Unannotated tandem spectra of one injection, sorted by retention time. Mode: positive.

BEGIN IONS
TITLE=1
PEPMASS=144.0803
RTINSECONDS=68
144.0821 100
129.0549 7
127.0428 6
117.0701 9
117.0560 12
115.0579 15
98.9761 6
84.9606 16
END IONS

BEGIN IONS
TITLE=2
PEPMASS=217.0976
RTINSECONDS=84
214.1041 7
207.0549 7
203.0768 5
201.1084 5
199.1729 6
189.1239 5
186.0973 10
186.0708 5
177.0596 6
171.1076 6
167.1057 8
152.1052 5
145.0793 11
144.0785 100
143.0818 7
130.1044 5
130.0867 5
86.0874 7
END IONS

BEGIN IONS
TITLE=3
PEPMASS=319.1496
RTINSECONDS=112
319.1483 100
317.1049 11
303.1134 12
302.1258 20
278.1256 11
277.1298 67
274.1598 19
259.1141 24
257.2515 13
257.1021 21
253.0900 11
231.0726 28
203.0840 28
173.1252 26
171.1006 28
151.0609 13
121.0684 11
99.0414 11
END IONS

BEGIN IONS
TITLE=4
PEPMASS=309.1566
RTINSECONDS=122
309.1555 100
307.1649 13
280.1266 20
275.0889 50
246.0894 9
240.0333 9
237.0983 9
234.1044 11
232.0555 8
228.0596 9
225.0756 28
182.0565 10
181.0510 23
173.0518 19
171.0758 12
157.0734 17
129.0237 8
93.0433 8
END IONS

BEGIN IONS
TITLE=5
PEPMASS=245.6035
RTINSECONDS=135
244.0803 9
228.1419 7
228.1015 9
226.1182 13
224.1192 10
220.0871 8
215.1418 8
206.1211 7
202.0880 27
201.0799 100
192.0704 15
191.0398 8
189.1158 9
186.0726 9
185.0723 11
182.8726 8
177.0647 12
86.0965 23
END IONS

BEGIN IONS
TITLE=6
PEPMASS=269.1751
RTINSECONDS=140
269.1768 100
251.1626 13
233.1510 15
215.1412 13
193.1223 12
179.1096 17
175.1173 12
173.1318 19
163.1455 11
156.0936 11
153.0880 11
135.0753 20
133.1023 16
130.0653 11
107.0840 13
95.0832 11
93.0690 17
84.0778 11
END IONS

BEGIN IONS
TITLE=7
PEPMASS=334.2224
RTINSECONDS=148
334.2210 57
332.2065 24
307.1307 18
304.1729 9
238.1026 12
216.1308 26
215.1264 100
204.1037 11
201.1199 15
200.0939 9
174.1338 13
173.1288 63
157.0720 9
135.0958 9
120.0848 10
97.1028 15
86.0956 29
84.0480 11
END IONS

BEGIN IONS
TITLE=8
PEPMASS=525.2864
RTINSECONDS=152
525.2869 100
523.2589 5
522.2639 5
345.1418 6
312.1889 10
303.1795 5
248.0928 6
245.0765 7
198.1128 5
185.1649 10
130.0815 5
124.0719 5
120.0796 8
110.0600 5
109.0323 5
102.0546 5
86.0957 11
84.0809 9
END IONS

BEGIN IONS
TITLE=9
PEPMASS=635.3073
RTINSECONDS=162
635.3085 46
633.3363 10
511.2314 3
467.2406 5
344.1699 20
343.1646 100
284.1526 7
283.1445 4
269.1271 17
239.1534 4
224.1317 3
223.1245 4
210.1139 5
209.1085 5
196.1017 4
195.0939 4
164.0705 5
136.0747 4
END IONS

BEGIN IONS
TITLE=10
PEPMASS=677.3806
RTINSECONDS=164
675.8398 26
674.3637 61
393.2078 22
389.1641 21
319.1662 46
304.1808 22
287.1221 22
277.1479 19
211.0845 23
207.0618 21
194.0781 31
177.1145 45
166.0754 32
148.0756 32
133.0856 100
124.0750 20
89.0603 78
87.0450 19
END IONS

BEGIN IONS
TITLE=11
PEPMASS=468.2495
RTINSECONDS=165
468.2486 74
345.1826 31
344.1730 100
343.1660 18
286.1651 11
285.1606 60
283.1472 8
271.1419 17
270.1347 13
269.1271 23
225.1382 25
212.1299 12
211.1228 47
210.1145 11
209.1111 12
197.1067 19
180.1031 11
120.0781 10
END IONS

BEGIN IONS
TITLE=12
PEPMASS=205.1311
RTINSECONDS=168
205.1275 100
196.1287 7
179.1310 13
178.1211 22
169.0313 11
165.0549 8
162.0690 7
127.0923 9
123.1071 6
119.0596 5
93.0190 6
84.0536 10
END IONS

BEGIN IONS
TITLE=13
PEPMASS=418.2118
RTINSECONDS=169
418.2130 41
416.1367 10
397.1796 10
296.1434 20
295.1432 100
294.1358 92
249.1442 9
235.1226 31
234.1078 14
233.1126 21
220.0969 28
219.0926 26
217.0866 11
211.0624 8
180.0972 13
166.0868 19
123.0540 10
83.0862 10
END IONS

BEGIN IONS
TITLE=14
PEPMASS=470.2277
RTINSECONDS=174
470.2274 15
347.1492 4
346.1448 20
345.1436 100
317.1479 4
285.1222 2
281.1272 3
267.1081 2
224.1085 2
213.1355 2
213.1023 2
180.1013 4
138.0577 2
END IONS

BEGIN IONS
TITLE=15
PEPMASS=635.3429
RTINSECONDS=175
591.3181 10
589.3024 28
511.2655 25
466.2344 16
465.2231 22
464.2115 17
388.1897 18
387.1908 100
358.1501 32
346.1925 23
333.1840 13
299.1370 23
271.1447 15
269.1295 10
239.1190 16
225.1011 13
211.1215 12
210.1124 10
END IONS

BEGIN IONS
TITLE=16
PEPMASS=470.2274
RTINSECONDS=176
470.2252 14
468.3259 2
467.2419 2
347.1472 2
346.1443 16
345.1443 100
285.1218 3
225.1049 2
213.1373 3
213.1017 5
211.1189 2
180.1019 3
162.1096 2
END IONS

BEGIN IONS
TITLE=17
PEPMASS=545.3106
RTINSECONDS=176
545.3157 100
543.2997 41
422.2345 17
421.2358 47
420.2186 14
419.2189 40
406.2110 37
404.1987 19
299.1700 18
298.1653 54
297.1600 63
283.1385 15
271.1426 39
227.1156 24
225.1353 24
224.1288 18
209.1083 15
197.1072 15
END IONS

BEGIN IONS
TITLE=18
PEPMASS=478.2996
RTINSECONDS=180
478.3006 93
462.2256 5
458.3052 5
401.3575 5
400.3520 5
399.3501 5
398.3401 24
382.3425 10
381.3363 31
380.3309 100
359.1593 5
345.2171 4
345.1741 5
271.1398 5
185.0750 5
184.0759 6
145.0549 9
131.0692 7
END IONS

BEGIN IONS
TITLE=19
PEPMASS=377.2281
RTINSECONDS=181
377.2322 100
373.2999 16
371.7050 15
320.2180 17
304.0944 15
270.1013 15
246.1316 18
206.0860 21
203.1110 16
195.0990 15
187.1015 14
180.0985 24
175.0781 16
163.1472 30
143.0717 14
137.1047 15
124.0788 21
95.0497 20
END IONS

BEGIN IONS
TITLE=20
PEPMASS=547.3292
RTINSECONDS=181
547.3303 51
545.3476 6
545.3060 7
423.2456 6
422.2404 6
303.1621 10
301.1563 12
300.1768 20
299.1742 100
270.1325 6
239.1537 11
225.1432 11
224.1303 11
209.1076 8
196.0927 6
195.0889 5
164.0677 5
123.0447 5
END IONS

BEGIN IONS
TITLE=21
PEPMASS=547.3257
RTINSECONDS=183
547.3304 47
427.1976 6
423.2476 4
422.2414 4
301.1794 6
300.1773 31
299.1745 100
282.1692 3
269.1260 4
237.1469 3
226.1464 7
225.1387 16
224.1255 5
210.1133 8
209.1006 6
195.0895 13
164.0669 4
136.0769 7
END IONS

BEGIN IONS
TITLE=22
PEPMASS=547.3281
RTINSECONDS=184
547.3209 62
545.3394 20
512.2379 11
423.2840 11
422.2404 11
409.1845 14
343.1512 14
322.1126 10
300.1864 27
299.1769 100
270.1417 12
255.1104 14
239.1551 12
225.1370 17
211.1217 13
180.1018 10
170.0949 12
131.0866 15
END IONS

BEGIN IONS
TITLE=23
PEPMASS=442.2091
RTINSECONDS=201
442.2132 100
426.3640 11
387.2130 16
325.1501 18
313.1475 16
282.2336 14
221.1921 10
217.1222 10
211.1137 10
207.1681 16
199.1462 11
169.0947 12
133.0984 11
132.0108 10
130.0688 21
119.0834 14
105.0758 13
81.0697 11
END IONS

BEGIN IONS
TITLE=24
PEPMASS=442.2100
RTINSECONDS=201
442.2148 100
407.2484 9
335.0559 9
334.1034 11
333.1608 11
313.1456 14
298.1233 9
237.1995 13
233.1380 11
225.1322 10
205.1478 9
192.8614 9
185.0785 8
156.0951 9
129.0695 9
126.0853 9
120.0861 10
105.0679 8
END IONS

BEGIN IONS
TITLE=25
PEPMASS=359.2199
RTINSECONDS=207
359.2218 100
346.1150 6
345.1808 6
303.2340 6
271.1678 6
268.2151 5
240.2361 11
231.1086 5
216.1740 5
207.1106 8
200.2020 6
197.9503 5
193.1270 5
189.0564 6
187.1005 5
169.1051 5
155.0597 5
93.0720 6
END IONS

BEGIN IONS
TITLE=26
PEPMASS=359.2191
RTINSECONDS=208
359.2176 100
348.1204 5
347.1278 6
311.2136 6
297.1906 5
283.1157 6
259.1736 5
251.1980 5
241.1866 7
218.0560 5
207.0513 6
149.0507 5
147.0896 7
146.0230 6
137.1082 6
133.0645 6
107.0860 9
95.0877 7
END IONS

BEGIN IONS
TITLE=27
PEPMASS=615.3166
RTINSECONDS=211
615.3184 100
494.2568 4
492.2404 5
490.2301 4
468.2471 5
399.1167 4
370.2017 3
325.1523 36
314.1554 13
313.1512 61
303.1717 9
203.0845 10
202.0844 46
190.0824 4
188.0723 5
180.1009 4
166.0846 5
136.0713 3
END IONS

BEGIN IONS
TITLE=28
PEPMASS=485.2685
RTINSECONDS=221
485.2680 29
427.1967 4
426.1951 15
163.1146 7
162.1121 100
END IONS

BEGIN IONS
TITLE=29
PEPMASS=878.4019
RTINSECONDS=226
594.2659 4
593.2645 12
327.1384 3
326.1348 11
309.1307 14
308.1263 100
END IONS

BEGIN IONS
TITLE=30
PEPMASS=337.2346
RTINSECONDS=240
337.2366 100
335.7149 15
303.0533 9
301.2109 8
299.6953 18
292.1904 8
265.2599 11
243.0829 17
227.0814 10
223.1011 18
197.0740 10
190.1033 10
185.0492 10
165.0771 11
156.9812 8
139.1096 12
136.0067 7
86.0946 14
END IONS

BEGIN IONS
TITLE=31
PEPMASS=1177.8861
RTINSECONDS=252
787.5994 4
786.5974 19
785.5920 42
784.5801 4
783.5786 6
767.5849 3
375.2892 8
359.2868 3
358.2817 25
357.2788 100
355.2645 4
339.2682 8
321.2581 3
247.1694 4
221.1535 3
215.1799 4
195.1376 3
161.1326 3
END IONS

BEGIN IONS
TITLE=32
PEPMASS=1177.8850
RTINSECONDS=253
787.6031 9
786.5951 25
785.5951 54
784.5709 13
783.5763 23
781.5615 5
375.2917 17
373.2700 11
358.2830 27
357.2793 100
356.2602 7
355.2611 14
339.2635 6
337.2521 5
275.2104 7
247.1672 10
221.1583 5
155.0709 11
END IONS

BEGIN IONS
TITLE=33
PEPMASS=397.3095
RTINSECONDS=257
397.3121 100
347.1515 10
336.3099 11
263.1743 10
255.2095 15
213.1673 14
185.1250 13
158.0847 10
157.1021 17
145.1013 12
135.1189 10
135.0118 11
134.1070 11
131.0716 11
107.0865 13
93.0704 12
91.0542 9
81.0720 16
END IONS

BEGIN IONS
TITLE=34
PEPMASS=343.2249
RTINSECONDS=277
343.2269 100
341.2172 5
337.1412 4
322.9684 9
307.1403 5
289.2521 4
259.1305 4
249.1815 3
241.1844 4
241.0060 3
205.0853 4
175.1436 5
163.0705 7
152.0430 5
144.0952 4
135.1063 4
133.0633 6
124.0741 5
END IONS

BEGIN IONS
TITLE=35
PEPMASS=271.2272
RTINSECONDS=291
271.2294 100
253.2158 17
235.2039 16
225.2207 25
217.1947 16
207.2116 7
193.1945 4
179.1421 5
165.1277 6
161.1300 7
113.0955 22
109.1011 5
107.0836 5
95.0856 4
85.1012 7
83.0850 4
81.0716 6
79.0542 4
END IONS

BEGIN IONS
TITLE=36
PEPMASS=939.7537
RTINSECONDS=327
886.4462 2
643.4684 3
642.4936 3
641.4882 6
640.4871 24
639.4874 90
376.2420 8
375.2426 35
359.2351 5
358.2361 17
357.2307 92
345.2410 8
342.2320 2
340.2218 19
339.2207 100
322.2130 3
321.2083 23
203.0543 2
END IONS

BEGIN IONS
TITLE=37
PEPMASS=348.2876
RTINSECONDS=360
330.2750 77
309.7012 100
304.1900 90
303.1839 80
267.1744 37
259.0948 73
222.1240 53
193.0228 57
173.9882 77
163.0734 73
123.0434 93
95.0485 60
END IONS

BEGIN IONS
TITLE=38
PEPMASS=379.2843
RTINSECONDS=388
379.2863 100
342.0078 10
339.0531 10
337.2026 12
333.0254 8
330.0323 9
307.2820 15
298.0449 7
291.0699 8
279.1327 7
277.1060 7
223.0907 7
213.0467 8
195.1035 10
149.0091 9
139.1031 9
137.1299 10
135.1194 7
END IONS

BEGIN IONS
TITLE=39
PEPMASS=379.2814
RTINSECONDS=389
379.2841 100
376.7808 4
324.3029 8
324.2778 4
320.8554 4
320.8040 5
311.1907 4
308.2787 4
306.2797 24
237.0737 4
233.1521 4
207.1022 6
193.0851 4
179.0629 4
170.0899 5
151.1516 4
122.0733 5
97.1033 4
END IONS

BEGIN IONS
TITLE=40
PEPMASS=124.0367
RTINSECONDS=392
124.0362 100
116.9715 15
81.0664 26
END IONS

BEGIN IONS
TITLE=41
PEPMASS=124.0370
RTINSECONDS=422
124.0381 100
97.0663 19
END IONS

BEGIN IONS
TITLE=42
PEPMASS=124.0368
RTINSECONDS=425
124.0343 100
118.9816 8
98.0070 13
END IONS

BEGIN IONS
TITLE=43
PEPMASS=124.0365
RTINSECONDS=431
116.9720 71
100.0056 91
97.0061 62
83.0624 100
80.0495 62
END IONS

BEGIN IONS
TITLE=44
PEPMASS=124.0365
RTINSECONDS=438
107.0170 100
106.0069 82
83.0610 41
END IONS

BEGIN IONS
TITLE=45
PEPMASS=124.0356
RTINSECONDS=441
124.0349 61
112.0382 77
97.0095 90
88.0026 100
83.0606 65
END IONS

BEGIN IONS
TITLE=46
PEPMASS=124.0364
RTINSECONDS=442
124.0360 100
100.5129 35
98.5049 35
END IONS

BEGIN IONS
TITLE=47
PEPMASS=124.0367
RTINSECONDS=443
124.0370 100
83.0601 27
81.0708 27
END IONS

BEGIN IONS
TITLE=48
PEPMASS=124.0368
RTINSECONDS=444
124.0372 100
97.0275 6
96.9530 19
END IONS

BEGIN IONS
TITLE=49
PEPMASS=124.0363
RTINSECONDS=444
124.0362 100
122.0230 26
106.0042 18
83.0486 22
END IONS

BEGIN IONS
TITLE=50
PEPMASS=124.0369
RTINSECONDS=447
124.0339 100
107.0615 69
97.0101 97
END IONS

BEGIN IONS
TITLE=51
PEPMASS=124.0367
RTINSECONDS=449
124.0385 100
116.9700 35
106.0177 48
END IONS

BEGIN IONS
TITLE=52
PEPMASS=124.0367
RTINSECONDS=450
124.0367 100
107.0584 74
84.0560 42
END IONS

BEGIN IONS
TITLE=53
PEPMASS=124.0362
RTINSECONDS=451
96.0810 100
END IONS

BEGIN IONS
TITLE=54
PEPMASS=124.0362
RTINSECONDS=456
124.0856 100
124.0651 12
123.9649 5
123.0932 18
END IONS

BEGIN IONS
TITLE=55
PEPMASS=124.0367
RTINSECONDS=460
124.0368 100
116.9720 29
107.0492 61
END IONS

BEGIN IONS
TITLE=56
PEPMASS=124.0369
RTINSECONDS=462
84.0436 100
END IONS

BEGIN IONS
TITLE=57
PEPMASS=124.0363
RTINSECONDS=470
124.0868 100
124.0361 12
123.0905 21
END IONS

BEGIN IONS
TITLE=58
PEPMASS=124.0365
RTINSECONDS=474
124.0348 100
105.0285 23
END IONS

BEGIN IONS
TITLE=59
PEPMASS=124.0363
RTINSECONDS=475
124.0360 100
84.0573 47
END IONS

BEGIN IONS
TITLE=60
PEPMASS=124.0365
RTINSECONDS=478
124.0868 100
124.0567 9
124.0367 28
123.0765 17
END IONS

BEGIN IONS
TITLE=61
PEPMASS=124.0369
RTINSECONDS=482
124.0870 100
124.0370 14
123.9622 3
123.0811 10
END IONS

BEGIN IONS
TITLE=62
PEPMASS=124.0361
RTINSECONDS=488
124.0368 100
107.0596 12
END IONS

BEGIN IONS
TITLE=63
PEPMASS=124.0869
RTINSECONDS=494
124.0867 100
83.0599 5
END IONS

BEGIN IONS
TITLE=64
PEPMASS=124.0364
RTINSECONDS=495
124.0864 100
124.0364 15
123.0818 9
END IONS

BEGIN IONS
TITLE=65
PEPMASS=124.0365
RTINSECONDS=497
124.0387 100
83.0589 15
END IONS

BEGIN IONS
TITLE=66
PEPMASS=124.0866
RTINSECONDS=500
124.0869 100
105.0689 3
END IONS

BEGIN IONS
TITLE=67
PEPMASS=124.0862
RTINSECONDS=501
124.0874 100
83.0596 3
END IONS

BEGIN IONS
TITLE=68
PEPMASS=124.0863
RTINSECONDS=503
124.0869 100
83.0611 5
END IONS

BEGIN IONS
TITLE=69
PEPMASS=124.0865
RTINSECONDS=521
124.0870 100
83.0602 7
END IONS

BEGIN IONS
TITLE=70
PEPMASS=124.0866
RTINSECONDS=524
124.0858 100
83.0604 4
END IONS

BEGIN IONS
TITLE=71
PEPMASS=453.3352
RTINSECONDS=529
451.2475 6
369.2540 12
336.3205 8
334.1664 8
271.2910 5
267.2091 9
265.1000 5
261.2208 8
250.0310 12
234.0274 8
199.1451 9
193.0585 11
188.0356 8
187.0362 100
179.1011 7
153.1321 7
139.0597 8
137.0561 10
END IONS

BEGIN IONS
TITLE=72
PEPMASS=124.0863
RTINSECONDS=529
124.0848 100
119.0092 2
83.0648 2
END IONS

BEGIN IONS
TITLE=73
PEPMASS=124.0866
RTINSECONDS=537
124.0870 100
97.0132 3
END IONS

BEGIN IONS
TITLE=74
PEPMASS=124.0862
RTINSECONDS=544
124.0861 100
83.0564 6
END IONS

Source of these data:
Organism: Homo sapiens
Instrument: maXis
Extract: methanol-water (1:1)
Clinical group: liver cirrhosis
Method: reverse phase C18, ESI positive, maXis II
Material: feces
Study: twin study
